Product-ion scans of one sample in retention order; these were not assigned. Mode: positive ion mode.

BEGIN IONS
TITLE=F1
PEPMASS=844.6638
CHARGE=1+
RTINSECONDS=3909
184.005 999
185.000 194
186.064 75
194.950 228
550.508 30
588.565 81
589.665 26
632.721 26
650.590 30
659.691 269
682.738 23
703.679 166
785.588 36
826.687 132
827.660 25
END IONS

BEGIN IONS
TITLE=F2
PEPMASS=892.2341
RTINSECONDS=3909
184.000 68
221.048 30
266.933 58
280.982 111
295.061 22
325.031 26
340.963 276
355.016 491
415.089 31
429.014 999
503.072 68
750.711 32
751.751 26
832.594 36
END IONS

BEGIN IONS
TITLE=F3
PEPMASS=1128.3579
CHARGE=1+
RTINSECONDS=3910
429.203 96
498.398 139
501.268 122
506.464 75
508.534 74
521.324 103
533.259 79
545.562 252
677.609 86
741.476 100
841.564 75
848.896 82
998.746 83
1035.542 117
1051.277 999
1068.777 361
1079.397 142
1095.074 90
1096.219 213
1098.090 100
1110.083 282
1111.056 250
END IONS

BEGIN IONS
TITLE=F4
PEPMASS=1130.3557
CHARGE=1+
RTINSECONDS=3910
355.031 58
464.283 172
493.255 59
495.372 110
498.301 539
523.392 966
524.266 231
547.288 136
607.498 268
608.494 173
805.284 59
814.598 320
815.651 117
816.586 82
842.746 68
873.775 60
1053.306 153
1070.910 999
1071.922 671
1081.300 81
1111.907 57
1112.808 55
END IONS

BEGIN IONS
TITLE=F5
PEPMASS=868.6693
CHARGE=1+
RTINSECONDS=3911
183.972 999
613.516 25
683.624 81
726.690 20
727.610 115
809.681 31
850.702 34
END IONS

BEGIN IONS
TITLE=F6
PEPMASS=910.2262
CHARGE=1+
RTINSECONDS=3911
149.044 384
209.010 160
209.046 338
211.026 313
221.082 209
223.062 969
225.041 951
227.021 584
267.034 170
269.013 499
270.992 182
281.049 262
283.028 999
285.008 651
285.044 382
299.059 551
327.036 294
341.051 316
342.995 179
344.976 225
355.068 160
359.025 364
END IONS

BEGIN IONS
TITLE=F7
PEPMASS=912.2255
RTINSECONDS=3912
206.994 398
221.081 197
252.912 250
267.033 999
268.869 573
281.043 278
327.091 252
328.100 382
329.129 260
341.064 859
342.006 175
343.133 300
356.088 224
357.095 222
387.130 183
402.194 193
403.052 168
417.189 166
599.457 310
615.371 193
853.493 229
895.814 353
END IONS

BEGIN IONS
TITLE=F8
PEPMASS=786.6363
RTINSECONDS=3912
184.030 216
294.281 22
364.259 198
367.323 50
390.257 50
392.241 999
392.939 60
395.348 347
420.312 200
423.350 81
448.272 34
474.432 27
489.392 61
491.414 24
597.451 28
599.476 42
645.631 63
768.660 245
769.654 163
END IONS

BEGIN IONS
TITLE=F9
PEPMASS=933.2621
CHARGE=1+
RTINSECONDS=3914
493.441 181
601.607 427
610.654 256
615.585 188
634.664 231
635.489 372
651.001 163
676.580 535
677.544 211
869.958 261
872.660 237
873.770 394
874.919 206
879.841 277
880.780 240
881.840 762
882.820 324
889.786 161
897.989 437
899.144 246
914.957 999
915.892 520
END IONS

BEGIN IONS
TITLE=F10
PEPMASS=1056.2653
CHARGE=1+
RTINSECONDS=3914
237.019 999
267.070 57
281.064 95
311.041 144
341.018 107
355.022 201
371.148 115
385.060 69
415.138 36
429.124 97
445.099 100
459.181 45
489.149 41
503.029 59
519.256 50
533.178 60
755.255 53
995.970 36
996.931 42
1024.291 40
1037.187 84
1039.025 33
END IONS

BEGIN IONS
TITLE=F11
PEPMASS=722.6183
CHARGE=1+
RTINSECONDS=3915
409.430 25
423.357 999
425.286 212
435.321 50
437.417 105
449.350 91
451.283 26
463.352 43
477.366 41
547.507 52
561.515 37
575.481 119
589.503 169
603.530 600
687.704 59
705.632 283
END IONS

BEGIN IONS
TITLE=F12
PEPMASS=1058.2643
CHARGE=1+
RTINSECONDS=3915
180.973 33
184.072 162
223.062 182
224.062 43
225.045 46
237.078 999
238.078 209
239.076 108
255.245 30
285.005 69
596.004 27
617.675 36
964.750 33
END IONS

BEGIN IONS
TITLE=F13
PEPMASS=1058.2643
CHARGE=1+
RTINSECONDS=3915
236.999 999
237.940 305
238.987 245
269.005 51
310.959 238
341.007 74
343.090 59
354.975 141
356.067 83
357.142 51
385.036 67
414.937 77
429.044 143
430.203 113
431.098 80
475.218 64
503.073 57
535.190 52
608.262 65
757.211 51
1039.321 259
1040.891 87
END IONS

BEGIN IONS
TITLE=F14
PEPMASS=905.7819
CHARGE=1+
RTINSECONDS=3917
184.080 128
575.755 51
577.703 47
578.642 81
623.707 78
625.668 74
631.561 65
632.564 73
649.509 95
722.605 73
763.798 51
764.677 882
830.097 65
842.857 125
845.647 63
846.634 55
870.772 190
871.743 999
873.759 143
887.767 362
888.716 183
889.377 58
END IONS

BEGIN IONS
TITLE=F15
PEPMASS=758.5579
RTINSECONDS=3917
184.018 999
280.975 109
340.901 21
364.202 168
367.378 59
390.283 53
392.242 249
395.312 65
411.293 31
420.280 88
429.042 64
503.063 114
617.546 57
698.466 30
699.400 58
740.643 105
741.703 27
END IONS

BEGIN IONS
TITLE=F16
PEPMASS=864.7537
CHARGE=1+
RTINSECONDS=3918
101.104 31
119.077 28
123.083 33
146.981 139
161.936 34
184.072 999
185.076 79
275.201 46
288.298 33
414.929 37
532.082 31
567.179 34
604.314 32
652.785 32
660.593 44
682.566 75
682.649 166
717.023 43
768.849 37
838.440 38
END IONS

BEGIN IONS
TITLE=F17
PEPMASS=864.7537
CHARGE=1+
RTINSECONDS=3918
184.037 113
207.072 32
267.042 33
281.066 60
565.545 30
566.526 28
575.622 29
578.606 28
591.532 50
592.563 61
609.577 29
611.552 27
682.655 130
683.583 43
724.631 191
805.627 96
806.588 999
807.539 102
830.261 28
831.002 53
847.807 96
848.716 43
END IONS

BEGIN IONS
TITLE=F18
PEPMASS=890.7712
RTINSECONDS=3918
184.084 79
575.478 186
576.525 191
577.499 236
589.434 59
591.469 135
592.440 83
593.451 165
601.461 154
603.535 63
616.436 174
617.447 247
619.511 64
635.447 63
707.630 197
749.612 619
827.749 96
831.593 999
832.538 235
855.726 146
872.649 126
873.755 137
END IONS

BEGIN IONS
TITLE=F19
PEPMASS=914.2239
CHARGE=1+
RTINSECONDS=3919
206.934 444
208.987 301
253.015 335
255.010 296
267.032 727
267.998 500
269.015 728
281.041 363
283.090 511
328.029 306
328.993 497
343.058 579
556.372 496
601.516 407
615.466 999
616.452 656
617.634 358
794.642 299
854.578 941
855.620 745
896.858 964
897.829 438
END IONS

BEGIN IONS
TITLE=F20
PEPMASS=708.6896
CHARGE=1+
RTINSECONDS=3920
183.987 117
185.064 46
263.221 75
407.305 494
409.265 632
411.273 679
435.324 322
437.409 34
523.458 72
551.567 32
575.464 397
577.666 34
603.510 720
605.771 24
607.416 38
632.665 58
650.632 197
663.403 999
664.078 50
673.638 33
690.527 50
691.553 198
END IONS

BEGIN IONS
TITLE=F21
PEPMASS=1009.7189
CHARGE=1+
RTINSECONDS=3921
387.691 96
421.261 122
603.447 109
624.551 189
625.496 217
634.478 92
645.563 154
695.570 91
727.586 91
743.682 156
782.013 100
819.852 138
857.701 93
867.818 97
868.693 338
907.255 149
950.082 114
950.753 397
952.018 414
960.321 105
977.775 209
991.786 999
END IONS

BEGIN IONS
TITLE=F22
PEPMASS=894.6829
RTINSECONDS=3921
184.000 999
281.049 72
340.949 173
342.007 70
342.994 72
355.038 245
356.088 133
357.051 147
429.095 387
430.041 362
431.032 421
432.023 70
574.500 70
575.526 86
613.568 221
615.440 182
639.514 85
709.585 286
753.664 250
831.682 102
835.760 91
876.552 82
END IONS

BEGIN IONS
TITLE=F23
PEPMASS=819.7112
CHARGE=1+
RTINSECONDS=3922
124.999 33
184.072 999
185.075 245
186.076 152
187.080 25
END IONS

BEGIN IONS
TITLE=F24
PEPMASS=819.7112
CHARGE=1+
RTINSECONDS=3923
183.949 999
184.959 321
185.979 190
187.110 24
678.493 32
760.563 20
800.832 28
801.761 169
END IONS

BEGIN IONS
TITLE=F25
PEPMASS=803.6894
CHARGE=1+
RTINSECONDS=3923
183.956 999
184.943 118
186.007 36
662.580 152
785.665 110
803.685 20
END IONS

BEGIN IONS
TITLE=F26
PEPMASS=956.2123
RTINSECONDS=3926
193.040 50
207.014 248
239.002 112
249.042 51
250.947 81
252.928 999
266.992 813
269.068 44
281.055 142
312.931 340
326.958 684
340.999 394
386.976 293
400.994 410
415.108 79
461.065 184
475.023 85
520.984 44
535.057 71
549.102 46
896.634 43
923.774 307
END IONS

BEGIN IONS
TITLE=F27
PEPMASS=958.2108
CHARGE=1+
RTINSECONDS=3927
206.952 252
209.009 139
238.888 168
252.888 999
253.921 245
254.899 242
266.929 839
267.926 257
268.901 258
312.995 277
314.976 161
326.901 600
327.985 239
329.001 312
340.993 363
342.068 167
387.036 201
401.018 324
401.979 157
402.950 238
635.636 142
939.862 286
END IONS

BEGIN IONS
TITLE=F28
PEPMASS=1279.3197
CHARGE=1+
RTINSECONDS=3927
300.029 120
324.962 183
341.101 532
355.019 999
356.129 275
357.052 610
371.115 421
372.119 136
428.966 695
430.107 189
445.115 653
446.162 274
447.060 113
503.122 406
504.418 183
651.592 123
652.706 109
966.381 202
1024.983 142
1220.028 183
1237.840 120
1262.170 197
END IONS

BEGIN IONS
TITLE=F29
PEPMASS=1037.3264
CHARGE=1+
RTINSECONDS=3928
288.191 204
314.279 197
456.412 549
578.642 382
584.455 204
602.610 223
639.472 302
770.405 337
771.401 250
781.421 195
826.745 202
827.672 269
832.756 247
915.847 249
920.689 265
964.448 506
985.798 414
1003.790 398
1005.910 189
1006.927 473
1019.941 906
1021.240 999
END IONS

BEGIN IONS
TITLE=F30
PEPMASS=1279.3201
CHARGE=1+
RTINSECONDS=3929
267.034 474
281.096 153
285.003 151
324.970 421
341.111 615
341.973 165
355.205 621
356.088 133
371.112 999
372.098 218
414.915 124
429.176 561
430.036 413
445.101 295
446.183 143
502.878 89
625.485 127
632.671 156
816.196 113
890.785 91
982.678 187
1237.465 190
END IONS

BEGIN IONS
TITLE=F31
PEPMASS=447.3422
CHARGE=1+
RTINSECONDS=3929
85.107 181
99.088 158
141.060 629
148.954 68
287.705 27
289.035 999
307.134 364
431.098 41
END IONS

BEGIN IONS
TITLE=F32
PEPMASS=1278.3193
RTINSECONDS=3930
266.978 210
281.031 250
297.025 137
324.926 188
341.002 557
341.907 145
355.075 999
355.834 142
371.133 827
429.086 745
430.149 131
445.131 670
503.166 171
519.353 260
608.313 159
654.645 120
1105.221 151
1219.261 155
1220.073 148
1227.826 119
1260.513 231
1262.063 136
END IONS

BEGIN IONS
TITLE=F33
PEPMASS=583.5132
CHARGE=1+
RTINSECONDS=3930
211.168 61
267.212 220
269.245 92
270.308 165
285.175 410
293.141 84
311.179 48
327.313 999
328.353 110
376.136 67
425.445 51
465.489 77
507.958 60
519.550 48
523.537 393
525.398 99
541.398 75
555.570 52
565.490 324
566.437 117
567.075 52
574.527 71
END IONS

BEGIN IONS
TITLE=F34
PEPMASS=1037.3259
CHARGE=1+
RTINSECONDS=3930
386.186 219
428.479 307
430.321 317
454.237 521
671.953 178
752.628 280
765.538 176
811.618 174
834.965 251
866.834 316
891.671 282
941.959 157
949.768 556
962.013 252
978.242 331
980.080 206
1001.131 199
1001.925 413
1005.920 999
1019.047 191
1019.758 492
1021.559 207
END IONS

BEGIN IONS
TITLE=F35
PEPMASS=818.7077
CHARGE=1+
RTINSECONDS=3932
184.000 999
185.003 212
186.016 76
800.723 189
END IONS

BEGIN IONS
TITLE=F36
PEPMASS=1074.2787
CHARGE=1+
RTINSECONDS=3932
106.899 30
111.029 30
140.990 26
165.117 27
223.061 62
237.077 999
238.078 331
239.074 318
240.076 59
311.097 44
329.747 27
336.881 25
412.052 26
415.037 29
417.155 26
436.138 32
462.264 29
689.050 27
716.794 28
783.977 26
886.534 29
END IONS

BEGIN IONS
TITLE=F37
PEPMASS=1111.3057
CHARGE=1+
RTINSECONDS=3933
422.279 68
478.302 137
502.386 64
506.344 96
531.467 64
549.328 76
556.334 281
557.260 373
615.585 161
616.417 399
765.671 113
794.597 236
795.663 764
796.627 264
855.612 116
857.052 79
1034.855 94
1051.828 999
1052.888 843
1065.106 80
1092.912 148
1093.953 427
END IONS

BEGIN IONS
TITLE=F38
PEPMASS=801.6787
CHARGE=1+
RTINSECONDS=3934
184.001 999
184.953 82
661.629 206
784.727 120
END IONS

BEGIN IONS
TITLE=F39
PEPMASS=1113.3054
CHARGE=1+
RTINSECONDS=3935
486.409 343
505.428 437
551.477 480
557.548 229
602.254 70
616.459 127
699.688 169
768.606 249
787.045 441
795.881 250
841.786 164
856.542 183
911.522 278
967.706 192
980.364 105
981.484 156
983.920 163
1039.963 139
1048.950 47
1053.807 155
1054.818 374
1096.021 999
END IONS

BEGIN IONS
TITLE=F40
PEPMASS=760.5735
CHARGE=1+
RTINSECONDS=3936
184.011 999
185.014 31
313.224 25
364.223 223
369.282 115
376.311 37
392.280 461
397.332 75
439.362 47
448.348 96
463.409 28
465.475 36
487.326 81
520.185 25
547.601 24
573.468 110
575.530 143
607.472 45
619.693 90
725.502 26
742.614 148
743.599 162
END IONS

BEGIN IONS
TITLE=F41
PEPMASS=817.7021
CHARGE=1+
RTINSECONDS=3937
184.000 999
184.970 111
185.973 41
676.660 29
798.877 20
799.666 133
END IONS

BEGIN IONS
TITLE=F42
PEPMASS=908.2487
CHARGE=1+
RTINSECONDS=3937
149.044 669
167.054 221
184.072 224
221.083 806
225.041 592
239.093 377
281.049 285
285.008 406
299.059 637
300.060 240
301.056 216
341.015 312
342.016 201
343.012 187
355.067 850
356.068 464
357.065 462
359.026 999
360.026 391
361.024 558
429.085 253
431.084 198
END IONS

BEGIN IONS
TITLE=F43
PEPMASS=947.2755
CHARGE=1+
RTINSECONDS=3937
264.298 112
386.289 999
387.078 62
414.203 94
432.346 380
433.423 221
481.432 135
596.851 77
621.616 70
627.703 87
637.617 102
647.548 64
665.601 181
667.572 203
673.076 150
690.891 153
798.877 77
817.756 86
883.634 202
890.519 69
928.969 273
929.857 171
END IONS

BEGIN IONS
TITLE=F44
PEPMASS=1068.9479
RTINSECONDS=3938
400.346 237
444.025 254
449.683 228
486.389 301
576.435 240
633.715 231
667.302 256
669.428 273
696.172 327
728.580 275
741.626 554
759.769 466
787.628 271
814.264 369
937.555 392
1009.840 227
1010.792 325
1037.143 303
1039.301 308
1051.020 999
1052.094 734
1052.982 254
END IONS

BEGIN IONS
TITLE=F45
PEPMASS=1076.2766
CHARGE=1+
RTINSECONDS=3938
186.214 46
237.078 999
238.078 488
239.074 667
240.075 140
241.071 81
260.804 45
307.273 51
393.713 66
583.428 49
954.411 56
END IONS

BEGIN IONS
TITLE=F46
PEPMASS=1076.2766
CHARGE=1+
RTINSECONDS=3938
237.054 999
238.245 907
238.995 919
240.153 214
241.062 175
267.936 126
311.110 196
311.988 402
313.048 395
314.106 272
342.086 220
343.009 220
356.191 202
357.027 301
359.044 212
387.120 199
430.293 131
461.102 234
469.042 179
536.151 213
655.049 128
819.982 150
END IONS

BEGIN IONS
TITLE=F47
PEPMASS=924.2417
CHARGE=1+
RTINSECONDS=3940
149.044 429
167.054 138
184.072 187
209.010 117
209.046 126
211.026 168
221.083 303
223.062 763
225.041 999
227.020 339
239.093 190
266.996 108
267.033 112
269.012 205
270.992 96
281.049 334
283.028 681
285.008 509
285.044 235
299.059 621
344.975 201
359.026 239
END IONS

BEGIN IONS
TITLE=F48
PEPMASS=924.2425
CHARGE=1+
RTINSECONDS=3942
149.044 313
167.053 136
209.046 115
211.025 135
221.083 401
223.062 760
224.062 161
225.041 999
226.042 202
227.022 245
239.093 231
281.050 257
282.049 124
283.028 511
284.030 122
285.007 294
285.044 166
287.005 142
299.059 454
300.059 165
341.052 173
359.025 124
END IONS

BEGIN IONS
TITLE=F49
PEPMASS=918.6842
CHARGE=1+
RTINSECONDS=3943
317.219 86
550.391 151
573.530 141
575.560 243
577.494 95
590.454 121
599.575 192
601.472 110
608.505 160
635.495 194
636.612 113
637.571 245
639.677 101
733.647 169
735.672 93
855.734 999
858.667 82
859.574 152
883.726 163
900.207 89
900.840 319
901.812 109
END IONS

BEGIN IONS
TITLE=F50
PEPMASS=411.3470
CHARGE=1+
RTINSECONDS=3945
95.062 167
97.067 77
99.036 316
109.031 184
111.077 49
123.023 127
125.070 65
137.073 108
139.077 27
151.044 60
165.096 50
211.126 25
221.159 124
239.139 999
239.814 49
393.300 75
394.321 25
END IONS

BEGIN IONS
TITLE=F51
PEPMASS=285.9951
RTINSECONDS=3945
71.033 84
85.035 135
93.121 366
121.075 999
122.163 196
151.960 91
159.142 133
177.151 188
181.189 159
184.013 217
194.198 268
210.112 173
227.168 306
229.185 116
230.083 84
242.201 111
251.170 252
258.174 264
267.198 450
268.306 702
269.095 399
269.961 666
END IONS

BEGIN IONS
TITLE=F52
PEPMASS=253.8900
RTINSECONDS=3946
137.002 102
139.067 145
140.064 236
151.960 176
165.989 147
170.175 131
178.124 306
179.105 182
182.038 145
183.057 379
194.241 349
196.190 567
210.228 145
211.231 211
212.124 275
213.213 146
221.032 135
235.223 649
236.204 819
237.196 342
239.159 999
251.062 159
END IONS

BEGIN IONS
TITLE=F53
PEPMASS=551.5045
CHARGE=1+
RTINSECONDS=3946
123.087 45
137.084 51
151.125 29
165.109 26
213.157 31
221.182 52
239.171 485
269.215 999
295.239 37
495.250 117
533.526 51
END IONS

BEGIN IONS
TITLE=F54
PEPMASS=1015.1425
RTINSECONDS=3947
314.142 130
386.469 238
431.080 176
432.239 156
455.481 89
603.635 106
607.513 243
630.574 122
654.515 102
733.554 113
760.514 88
809.680 131
831.641 136
926.998 96
950.867 99
955.418 189
956.971 100
969.958 115
983.697 113
993.961 130
996.863 999
997.949 345
END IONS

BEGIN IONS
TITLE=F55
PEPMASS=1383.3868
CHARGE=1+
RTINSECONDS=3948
341.952 51
355.066 96
355.783 127
357.188 28
429.097 43
430.060 221
503.014 117
505.144 58
1319.224 71
1333.776 222
1334.643 99
1335.278 999
1336.178 104
1349.409 99
END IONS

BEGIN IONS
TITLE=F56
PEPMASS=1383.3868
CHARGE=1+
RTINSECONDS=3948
281.298 68
341.965 69
355.120 84
355.814 123
359.115 33
399.014 101
429.119 146
461.110 50
502.395 78
503.147 161
566.476 102
759.606 61
1095.308 44
1096.151 43
1126.069 100
1203.581 101
1316.761 44
1318.300 41
1333.013 83
1334.286 999
1348.366 220
1351.508 100
END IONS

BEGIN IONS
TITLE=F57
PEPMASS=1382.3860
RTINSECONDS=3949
324.913 48
341.000 224
355.044 343
369.085 28
371.434 102
414.874 32
429.053 449
429.680 25
459.199 65
460.263 90
503.049 208
651.131 86
963.338 36
1125.459 33
1317.241 72
1330.026 33
1332.581 396
1333.312 999
1346.411 125
1347.323 494
1350.505 31
END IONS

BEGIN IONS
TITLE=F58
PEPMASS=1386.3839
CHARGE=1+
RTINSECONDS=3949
341.131 45
342.872 91
356.252 86
357.186 165
415.076 38
429.046 134
431.166 72
447.139 158
504.143 68
505.143 34
1334.811 135
1336.103 436
1337.259 999
1351.240 184
1354.508 110
END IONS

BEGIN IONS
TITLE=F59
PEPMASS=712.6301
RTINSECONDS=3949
411.363 152
412.344 347
413.321 248
437.356 212
438.357 599
439.348 579
440.279 31
551.543 27
577.553 86
578.532 353
579.511 999
580.226 41
695.596 187
END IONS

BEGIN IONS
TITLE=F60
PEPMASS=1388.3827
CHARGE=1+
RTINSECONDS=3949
297.191 142
341.167 170
343.007 316
355.110 397
357.249 67
431.222 122
434.092 166
759.502 197
780.601 217
1099.140 287
1322.966 80
1339.279 999
1353.359 273
1369.885 187
END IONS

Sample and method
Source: Mus musculus
Run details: method: LC-MS/MS lipidomics, HSS T3 column, Velos Orbitrap, positive mode; strain: C57BL/6J; material: lung
Study: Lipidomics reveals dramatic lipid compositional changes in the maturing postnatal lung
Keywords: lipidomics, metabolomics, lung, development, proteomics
